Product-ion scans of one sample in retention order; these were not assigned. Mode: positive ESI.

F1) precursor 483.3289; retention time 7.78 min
245.2294[2]
481.3495[100]
483.3282[15]

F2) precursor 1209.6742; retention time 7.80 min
121.1018[14]
133.0862[12]
135.1144[13]
141.0690[10]
174.1413[10]
175.1463[18]
177.1031[10]
184.1182[11]
199.1479[27]
216.0746[10]
281.2040[11]
291.2305[10]
323.2112[11]
526.8408[12]
600.8795[10]
668.2342[13]
676.3057[13]
727.4595[10]
787.5114[19]
793.4116[10]
909.6017[13]
1029.6091[13]
1087.6614[13]
1089.6567[19]
1090.6401[18]
1147.6616[18]
1149.6484[27]
1150.6447[27]
1151.0242[14]
1153.6158[14]
1179.9606[13]
1205.6946[11]
1207.6113[13]
1207.6692[25]
1207.7053[32]
1209.6763[100]

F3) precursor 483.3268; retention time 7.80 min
91.0745[3]
109.0989[3]
133.1015[2]
158.0631[2]
189.1555[2]
233.1762[2]
282.2877[4]
464.2794[2]
481.2921[3]
481.3509[100]
483.3247[17]

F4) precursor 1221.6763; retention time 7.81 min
173.1336[16]
183.1227[9]
201.1592[15]
215.1795[9]
406.1235[9]
440.3440[9]
619.4978[10]
699.4097[8]
757.5729[9]
854.5187[9]
922.5783[11]
1042.5483[10]
1053.6873[17]
1054.7013[8]
1098.5865[12]
1101.6317[13]
1122.6735[9]
1135.1024[11]
1157.6338[12]
1159.6342[10]
1161.6644[14]
1162.6522[11]
1163.6040[9]
1163.6584[22]
1164.6182[12]
1164.7194[9]
1184.6108[9]
1190.5481[9]
1217.7065[19]
1218.7200[17]
1218.8130[22]
1219.3844[13]
1219.6122[18]
1219.7559[12]
1219.8042[18]
1221.6760[100]

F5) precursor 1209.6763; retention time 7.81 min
81.0704[6]
145.0970[9]
147.1139[9]
159.1185[8]
173.1292[18]
197.1418[6]
199.1464[17]
262.1701[10]
310.2655[7]
335.2762[8]
612.3389[7]
714.0582[7]
849.5425[8]
969.6019[10]
994.5785[7]
1017.6069[7]
1029.6646[7]
1048.7356[7]
1053.6873[7]
1054.6740[7]
1085.6233[7]
1087.6477[8]
1089.6218[14]
1090.6166[7]
1091.6646[11]
1093.6416[7]
1125.0459[7]
1146.6400[7]
1148.6693[7]
1149.6627[20]
1150.6707[10]
1151.6226[7]
1205.8069[7]
1206.6781[15]
1207.6886[17]
1209.6688[100]

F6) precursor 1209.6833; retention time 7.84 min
133.0839[13]
136.1163[8]
145.1006[11]
189.1673[8]
213.1600[8]
255.1448[8]
309.2507[9]
359.2701[7]
371.2139[8]
468.3362[7]
551.4174[7]
649.3851[7]
729.5065[8]
789.5345[9]
793.5649[7]
824.1299[9]
849.5478[9]
969.5850[8]
970.5846[12]
1029.6084[14]
1030.6183[8]
1034.0303[8]
1035.5466[8]
1053.6876[15]
1089.6294[19]
1090.6205[10]
1149.6302[23]
1150.6328[8]
1179.1581[7]
1205.2108[11]
1205.6350[10]
1205.7091[11]
1206.6938[9]
1207.1917[8]
1207.6948[29]
1209.6803[100]

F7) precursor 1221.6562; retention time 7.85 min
95.0842[19]
117.0886[11]
131.0702[13]
131.0898[12]
133.0843[19]
189.1739[12]
195.1159[15]
211.1450[14]
239.2803[11]
302.2525[13]
311.3005[15]
403.1895[10]
731.0870[10]
741.5016[13]
894.8767[12]
995.1176[14]
1007.5803[12]
1037.6399[10]
1053.7036[35]
1054.6930[29]
1056.6951[12]
1097.6666[10]
1101.6313[10]
1102.6042[14]
1120.6591[12]
1161.6371[26]
1162.6653[15]
1201.6566[11]
1217.6190[13]
1217.8090[17]
1218.1013[10]
1218.7427[11]
1219.1105[13]
1219.5834[12]
1219.8352[13]
1221.6733[100]

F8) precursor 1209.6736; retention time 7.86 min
100.0735[7]
133.0869[19]
197.1313[8]
203.1777[8]
219.1186[7]
263.1908[7]
283.1834[8]
313.2698[8]
315.8515[7]
356.2542[6]
453.3759[6]
606.3188[7]
607.4299[6]
659.4393[7]
734.4097[6]
865.1248[6]
894.4860[7]
907.5904[8]
969.5934[8]
970.5873[7]
1019.5155[7]
1029.6184[13]
1030.6372[7]
1053.6957[13]
1054.6945[7]
1056.7511[10]
1089.6339[24]
1090.6344[12]
1138.2944[6]
1147.6718[7]
1149.6660[18]
1150.6477[23]
1205.1011[8]
1206.1132[7]
1207.6964[30]
1209.6779[100]

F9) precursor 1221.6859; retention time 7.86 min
181.0981[37]
209.1364[48]
221.1457[35]
223.1486[47]
251.1796[51]
309.2756[35]
354.2616[52]
380.2923[39]
389.3094[56]
413.8228[37]
497.3144[36]
663.6891[41]
681.4802[41]
690.9293[37]
861.5525[48]
883.5562[36]
889.8901[38]
957.0950[37]
999.9002[36]
1009.5883[36]
1041.6173[92]
1042.6156[40]
1055.7089[100]
1056.7085[47]
1101.6470[57]
1128.0862[36]
1140.7155[36]
1161.6561[80]
1162.6400[76]
1163.6663[65]
1217.8062[82]
1218.6040[44]
1218.7069[40]
1218.8286[65]
1219.6006[86]
1219.6692[52]

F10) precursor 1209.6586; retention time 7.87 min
135.1149[8]
149.1381[6]
171.1197[12]
173.1322[12]
181.1016[7]
183.1193[12]
187.1454[6]
209.1375[7]
265.1991[6]
294.7116[6]
311.2916[6]
381.2572[6]
431.7881[6]
498.3022[7]
797.4944[7]
809.5270[6]
888.5873[6]
968.0339[9]
1029.6277[9]
1030.6003[6]
1031.6205[7]
1055.7026[13]
1056.7208[22]
1088.6360[6]
1089.6410[10]
1092.6597[10]
1142.8082[6]
1147.6663[9]
1148.0710[8]
1148.2085[6]
1149.6609[21]
1172.6105[7]
1205.6948[9]
1206.6727[12]
1207.6996[60]
1209.6722[100]

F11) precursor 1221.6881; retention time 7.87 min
145.0998[11]
149.1277[13]
173.1347[15]
177.1092[14]
185.1391[16]
227.1988[10]
229.2099[12]
249.1666[12]
294.2363[11]
321.1573[12]
348.7670[10]
374.3380[10]
423.7907[10]
443.8373[10]
758.4224[10]
982.5125[10]
1041.6077[11]
1047.0513[10]
1053.6954[11]
1055.7092[62]
1056.7098[41]
1057.7222[24]
1074.6228[11]
1083.5674[13]
1101.6398[25]
1102.6249[13]
1161.6593[14]
1162.6940[18]
1191.2521[10]
1192.2637[15]
1218.5964[25]
1218.7159[18]
1218.7883[17]
1219.1169[23]
1219.7341[12]
1221.6738[100]

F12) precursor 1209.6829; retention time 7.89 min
119.0913[6]
133.0849[8]
150.0619[8]
159.1164[11]
173.1270[6]
183.1186[8]
185.1326[6]
187.1477[9]
193.1017[7]
247.2046[7]
311.2937[8]
312.3121[9]
437.2416[8]
730.4591[6]
909.5471[10]
953.6489[7]
970.6100[7]
1029.6079[8]
1038.6708[8]
1053.6575[6]
1055.7114[26]
1056.7067[12]
1057.7004[11]
1089.5333[7]
1089.6346[21]
1107.6215[7]
1147.6798[8]
1150.6650[7]
1151.3152[6]
1151.5850[8]
1151.6669[8]
1170.6132[6]
1205.6713[16]
1206.6970[7]
1207.6907[28]
1209.6855[100]

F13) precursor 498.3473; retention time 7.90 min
80.0550[4]
81.0697[3]
87.0422[6]
89.0594[22]
90.0607[2]
95.0843[2]
97.1015[3]
109.0982[3]
124.0767[2]
133.0855[14]
134.0901[2]
151.1471[3]
155.0990[4]
164.1065[2]
177.1118[14]
178.1132[6]
215.2733[2]
221.1376[5]
243.1478[2]
267.2659[2]
311.2948[100]
312.2976[32]
313.3018[7]
495.3243[24]
495.8225[17]
496.3228[6]

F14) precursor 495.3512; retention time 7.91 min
80.0538[2]
87.0435[4]
89.0595[25]
133.0855[23]
134.0902[3]
155.0970[3]
171.1363[4]
175.0977[2]
177.1127[21]
221.1368[4]
265.1653[3]
267.2654[4]
311.2948[100]
312.2982[26]
313.3056[2]
362.2286[2]

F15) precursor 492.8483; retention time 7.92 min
87.0427[2]
89.0589[18]
102.0650[3]
124.0808[4]
133.0871[17]
177.1113[6]
199.1684[3]
227.2009[4]
267.2697[5]
297.2781[5]
311.2489[3]
311.2949[100]
312.2983[17]
327.1963[2]
484.8385[2]

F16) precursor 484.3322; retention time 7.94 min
89.0613[6]
95.0841[7]
109.0991[3]
133.0860[8]
144.0724[2]
177.1130[4]
188.1151[2]
199.1254[2]
210.1149[4]
232.1366[2]
249.2614[3]
267.2715[8]
268.2723[3]
311.2949[100]
312.2971[32]
313.3014[3]
464.4032[2]
481.3480[4]
482.3514[3]

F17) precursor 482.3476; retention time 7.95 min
81.0305[3]
81.0713[7]
85.0974[3]
86.1030[2]
87.0454[4]
89.0584[15]
95.0856[3]
97.1004[4]
104.1085[2]
123.1179[2]
129.0495[2]
133.0839[10]
144.0751[2]
161.0985[2]
166.0820[3]
177.1125[2]
227.2035[2]
231.1946[3]
233.1680[3]
239.1560[3]
264.2886[3]
267.2679[16]
268.2687[5]
309.1922[3]
311.2953[100]
312.2986[20]
313.2997[3]
343.2452[2]
351.1962[2]
355.3226[2]
463.3972[7]
464.3982[4]
476.3554[3]
479.3251[3]
480.2992[4]
480.7999[4]

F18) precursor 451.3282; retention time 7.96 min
82.0715[3]
87.0420[3]
89.0599[16]
95.0842[3]
98.9832[4]
109.0996[2]
111.1034[3]
124.0763[3]
132.0743[3]
133.0878[14]
135.1027[3]
155.0989[2]
175.0924[4]
175.1230[3]
177.1106[10]
178.1230[3]
183.1801[3]
189.1783[2]
197.2242[3]
221.1377[11]
227.1764[3]
227.1970[4]
233.0704[2]
267.2648[3]
268.2931[2]
283.1666[3]
311.2965[100]
312.2997[15]
322.1276[2]
371.2335[2]
397.2468[4]
443.3729[2]
449.3474[2]

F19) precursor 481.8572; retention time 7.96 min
83.0823[5]
85.0993[5]
89.0580[5]
95.0835[5]
101.0949[6]
103.0389[3]
123.1164[5]
133.0834[16]
164.0912[3]
173.1561[5]
177.1147[6]
185.1395[4]
187.0322[4]
188.1025[6]
193.1259[3]
209.1908[3]
221.1366[3]
227.2013[4]
232.1278[4]
239.1447[4]
267.2669[9]
307.2233[4]
311.2031[4]
311.2953[100]
312.2981[7]
313.2997[4]
355.3167[3]
366.2668[4]
387.2859[3]
463.3949[19]
464.3679[4]
464.4085[9]
479.2797[6]
480.2906[4]

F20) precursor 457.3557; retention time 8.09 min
86.0346[10]
133.0849[11]
137.1324[7]
146.0869[7]
196.9431[6]
229.0339[9]
283.2636[7]
298.2544[10]
310.2737[4]
311.2943[88]
312.2924[18]
337.3119[7]
374.1931[8]
395.3371[6]
401.1869[10]
412.2694[12]
421.1938[7]
429.1448[9]
454.3220[8]
455.3456[9]
457.3503[100]

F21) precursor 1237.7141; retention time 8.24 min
87.0429[10]
107.0847[8]
121.1005[11]
131.0750[7]
133.0862[22]
181.0993[9]
203.1170[11]
211.1490[10]
225.1616[12]
254.2054[9]
353.1707[7]
406.8352[9]
473.2737[8]
710.5344[8]
917.6538[8]
937.6047[19]
998.5834[8]
1057.6570[9]
1107.7885[8]
1116.6584[10]
1117.6550[15]
1117.7091[10]
1118.6545[8]
1150.1052[7]
1157.9854[9]
1175.7395[10]
1177.6262[8]
1177.6979[19]
1178.6891[16]
1188.6608[8]
1234.6914[10]
1234.7418[10]
1234.8016[14]
1235.7218[24]
1236.1399[11]
1237.7124[100]

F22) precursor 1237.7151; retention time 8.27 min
133.1022[16]
147.1158[9]
157.0991[8]
183.1191[13]
185.1347[9]
189.1652[10]
219.1182[8]
234.2355[8]
247.2015[12]
324.2651[8]
374.3102[9]
377.2673[8]
391.7896[9]
556.5054[9]
716.9796[8]
755.5587[8]
938.6164[8]
942.6121[8]
1059.9615[10]
1106.0708[8]
1117.6488[9]
1118.6586[11]
1119.6400[9]
1143.6615[8]
1175.6775[8]
1177.6803[12]
1178.6917[15]
1180.6494[9]
1206.6364[15]
1223.4393[8]
1233.7433[13]
1233.9377[8]
1235.6119[10]
1235.7242[35]
1235.7742[28]
1237.7040[100]

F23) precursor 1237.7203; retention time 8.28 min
87.0463[11]
131.0831[11]
135.1201[15]
143.0828[12]
171.1178[16]
213.1655[18]
241.1935[13]
265.1668[12]
482.2701[11]
510.3159[10]
521.3235[10]
565.3381[11]
622.4958[9]
647.4595[11]
703.9746[10]
737.9366[10]
797.9972[11]
799.5530[10]
937.5754[11]
997.6170[28]
1008.1366[9]
1056.1261[9]
1058.6511[11]
1059.6777[11]
1117.6708[25]
1119.6898[10]
1175.6808[11]
1177.7047[32]
1178.6897[28]
1179.6423[11]
1179.6887[16]
1180.1263[9]
1229.6459[9]
1233.7546[14]
1235.7178[34]
1237.7103[100]

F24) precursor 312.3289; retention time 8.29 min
95.0837[6]
97.1032[11]
135.1177[11]
145.0515[6]
188.8751[7]
223.8977[7]
230.2240[10]
272.2863[5]
310.2834[6]
310.3103[9]
310.3293[12]
312.3268[100]

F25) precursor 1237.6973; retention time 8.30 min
87.0427[9]
196.1215[9]
237.1836[9]
357.2850[9]
391.3394[12]
400.7909[9]
409.3052[9]
549.4028[10]
556.5134[14]
577.4544[9]
694.9534[12]
747.0476[9]
856.6015[10]
875.6246[10]
959.0733[9]
981.0465[10]
1057.6737[10]
1058.6449[9]
1115.6787[16]
1116.6844[10]
1117.6819[19]
1118.6399[13]
1118.6990[10]
1150.7017[9]
1176.1471[9]
1176.6584[11]
1177.6880[27]
1178.6611[13]
1179.1853[15]
1179.6611[15]
1233.6587[17]
1234.6854[16]
1234.7407[10]
1235.7278[60]
1236.1852[10]
1237.7123[100]

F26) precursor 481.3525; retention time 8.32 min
87.0481[10]
89.0573[5]
95.0821[6]
97.1028[10]
113.1295[7]
149.1320[5]
161.1292[4]
166.0842[7]
195.0107[6]
197.0762[6]
226.2356[5]
283.2598[10]
285.1559[6]
304.2786[7]
307.0760[5]
311.2888[10]
312.2875[9]
378.2202[5]
385.1771[4]
387.2347[6]
422.3322[7]
459.4118[5]
464.2890[6]
481.3517[100]

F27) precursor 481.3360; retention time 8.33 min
81.0691[97]
117.0922[69]
133.0877[100]
137.1320[72]
161.1178[53]
169.0951[97]
177.1118[84]
215.1779[59]
227.0840[53]
231.2166[81]
283.2661[69]
303.3154[66]
311.3023[75]
312.2010[75]
361.0089[66]
371.2963[84]
424.3345[59]
478.4004[94]
479.3351[63]

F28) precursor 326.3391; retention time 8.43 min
83.0852[6]
89.0554[6]
107.0820[7]
109.0980[7]
116.9608[4]
142.1714[7]
159.1177[9]
173.1275[8]
186.2252[5]
201.1643[8]
213.1386[6]
284.2950[24]
285.2991[33]
309.1630[5]
310.3004[5]
324.3259[7]
326.3402[100]

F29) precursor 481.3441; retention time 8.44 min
84.0875[82]
87.0416[76]
98.1041[74]
99.0798[59]
113.0576[56]
191.1046[65]
311.2961[100]
313.2745[71]
335.2037[56]
339.2998[85]
409.2913[71]
445.3789[59]
445.7045[47]
463.5039[59]
466.4868[74]

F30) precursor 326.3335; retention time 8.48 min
95.0867[3]
97.1048[2]
109.1000[3]
138.9330[2]
187.1472[5]
187.2254[5]
257.2280[3]
284.2940[100]
285.2395[5]
285.2950[26]
314.0529[3]
324.3181[6]

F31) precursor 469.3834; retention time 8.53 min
79.0527[2]
99.0445[2]
105.0379[1]
126.0219[2]
149.1310[2]
244.0350[1]
249.0687[2]
250.2580[2]
254.3011[1]
257.2130[2]
267.1408[1]
275.2772[1]
351.3201[2]
366.0110[2]
384.2974[2]
399.4444[1]
424.3335[2]
439.3433[1]
466.3073[2]
466.3309[2]
466.5136[2]
467.2649[1]
467.3347[53]
467.4281[2]
467.4762[1]
467.5602[2]
469.3878[100]

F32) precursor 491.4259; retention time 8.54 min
85.1013[4]
89.0601[25]
90.0643[7]
99.1183[4]
107.0692[4]
110.1050[4]
133.0842[19]
145.0664[3]
177.0934[4]
183.2176[3]
184.2165[5]
221.1436[6]
225.1461[6]
227.0886[4]
234.2389[4]
239.1507[17]
247.2423[3]
294.8225[4]
299.1255[3]
311.2518[5]
311.2951[100]
312.3005[18]
341.3422[4]
365.2386[4]
405.7464[3]
411.4122[5]
415.2150[4]
434.3300[3]
448.4092[3]
488.3649[4]
489.0790[3]
489.2636[4]
489.3082[4]
489.4183[3]

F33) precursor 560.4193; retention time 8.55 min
86.0654[3]
87.0409[5]
101.0939[3]
115.1115[16]
117.0921[23]
123.0782[4]
146.1141[5]
159.1383[3]
165.1335[3]
173.1549[11]
175.1321[22]
190.9044[4]
202.1409[4]
206.1351[5]
220.1542[3]
226.0410[3]
227.2023[5]
233.1734[15]
282.2924[3]
283.2646[4]
284.2753[3]
289.2356[3]
291.2243[4]
297.2845[4]
311.2980[9]
312.2944[4]
336.2367[3]
350.2667[3]
376.2095[2]
391.3627[3]
403.3683[3]
430.3732[3]
450.3101[3]
557.4424[100]
557.6586[2]
558.4458[46]

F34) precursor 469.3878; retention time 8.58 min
115.0602[1]
124.1208[1]
126.0231[2]
142.0872[1]
211.9987[2]
242.2785[1]
250.2531[2]
268.3004[2]
321.2216[2]
377.0893[2]
385.2032[1]
397.1801[2]
399.2767[1]
420.7583[2]
424.3006[1]
437.6932[1]
451.3191[1]
454.4202[1]
466.5404[4]
467.3282[14]
467.3729[6]
467.5405[5]
467.8802[1]
469.3860[100]

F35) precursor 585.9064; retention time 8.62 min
81.0302[6]
82.0710[3]
83.0857[4]
87.0412[3]
89.0590[4]
117.0919[4]
149.0974[3]
171.1115[3]
171.1389[5]
187.9448[3]
195.2107[3]
199.1294[3]
199.1710[3]
202.1107[3]
207.1344[4]
227.2011[100]
228.2034[6]
247.2418[3]
256.2135[4]
345.3516[10]
347.2488[3]
385.3904[5]
437.7747[3]
479.2737[3]
509.3672[3]
527.3823[5]
556.3909[4]
558.0069[3]
577.8979[3]
582.4051[12]
582.8962[8]
583.4016[6]

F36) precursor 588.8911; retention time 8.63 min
87.0414[15]
95.0848[17]
97.0988[9]
133.0815[13]
166.1297[8]
177.1111[9]
183.1745[7]
194.2040[9]
199.1731[10]
202.1497[8]
227.2023[100]
228.1581[9]
228.2050[46]
233.1751[10]
234.1758[9]
247.1416[7]
255.2092[7]
263.1704[8]
286.2629[7]
306.2033[7]
310.3091[30]
311.3041[8]
323.2102[8]
340.7147[8]
345.3474[8]
405.3913[8]
432.3430[7]
504.3194[11]
525.4411[7]
558.3663[8]
577.3675[7]
585.4334[17]
585.9155[31]
586.3902[15]
586.4332[27]
588.8868[58]

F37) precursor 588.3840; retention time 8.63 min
81.0321[7]
86.0599[4]
87.0433[8]
115.1126[8]
117.0889[12]
121.0445[5]
133.0856[5]
160.1068[4]
171.1324[4]
175.0975[4]
178.0434[4]
183.1798[8]
199.1698[7]
222.7796[4]
227.1999[98]
228.2060[16]
251.1544[4]
255.2331[16]
268.2196[4]
323.2545[4]
345.2323[5]
345.3521[6]
422.3092[4]
450.3936[4]
527.4217[6]
529.3636[4]
585.4352[12]
585.9100[35]
586.4058[12]
588.3861[100]

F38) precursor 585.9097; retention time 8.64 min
81.0718[13]
95.0879[6]
102.8652[6]
109.0988[6]
111.1118[5]
115.0770[6]
117.0910[7]
123.1120[6]
133.0826[9]
140.9794[9]
167.0973[6]
193.1932[6]
199.1714[19]
205.1952[5]
225.1207[6]
227.1984[100]
228.2034[25]
229.2147[7]
244.1565[6]
255.2274[17]
262.1612[7]
284.2602[7]
299.0967[6]
334.2534[6]
345.3543[26]
415.2900[7]
423.3948[6]
465.3869[7]
497.3567[9]
525.4196[14]
532.3315[6]
582.4329[7]
582.8861[7]
583.4407[14]
584.3777[10]
585.9124[29]

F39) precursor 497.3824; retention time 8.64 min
84.0755[5]
85.0635[5]
87.0408[3]
91.0640[3]
98.9851[8]
116.9963[6]
117.0679[4]
127.1120[5]
128.1056[4]
143.0760[3]
145.0833[6]
160.0749[44]
160.1103[5]
161.0425[3]
161.0761[3]
169.2013[4]
174.0897[3]
176.0350[3]
177.1006[5]
199.1362[11]
225.1066[3]
227.1956[4]
239.2355[5]
279.2336[3]
283.2659[3]
319.3420[3]
371.2848[5]
478.3507[4]
482.4525[3]
494.3510[11]
494.5578[7]
494.5905[5]
495.2213[3]
495.3009[5]
495.5730[8]
497.3805[100]

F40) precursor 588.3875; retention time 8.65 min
84.0936[5]
87.0457[6]
97.1042[3]
117.0874[5]
118.0842[3]
123.1177[5]
129.0576[3]
131.0685[2]
133.0831[3]
149.1291[3]
165.1660[3]
173.1506[4]
175.1310[4]
176.1317[2]
177.1138[5]
178.1183[3]
199.1685[3]
200.1573[3]
215.1327[3]
227.2011[63]
228.2058[18]
255.2384[3]
273.1723[3]
279.1819[3]
309.2857[3]
310.3133[8]
324.2820[2]
352.2464[5]
409.2674[3]
558.0309[4]
581.2077[4]
585.4333[7]
585.9082[9]
586.4158[10]
588.3843[100]

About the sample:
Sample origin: Homo sapiens
Instrument: maXis impact HD
Extract: 90% ethanol-water
Material: stool (fecal swab)
Method: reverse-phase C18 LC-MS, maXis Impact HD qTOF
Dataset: American Gut Phase 1 - Metabolomics
Tags: human, stool, fecal, metabolome
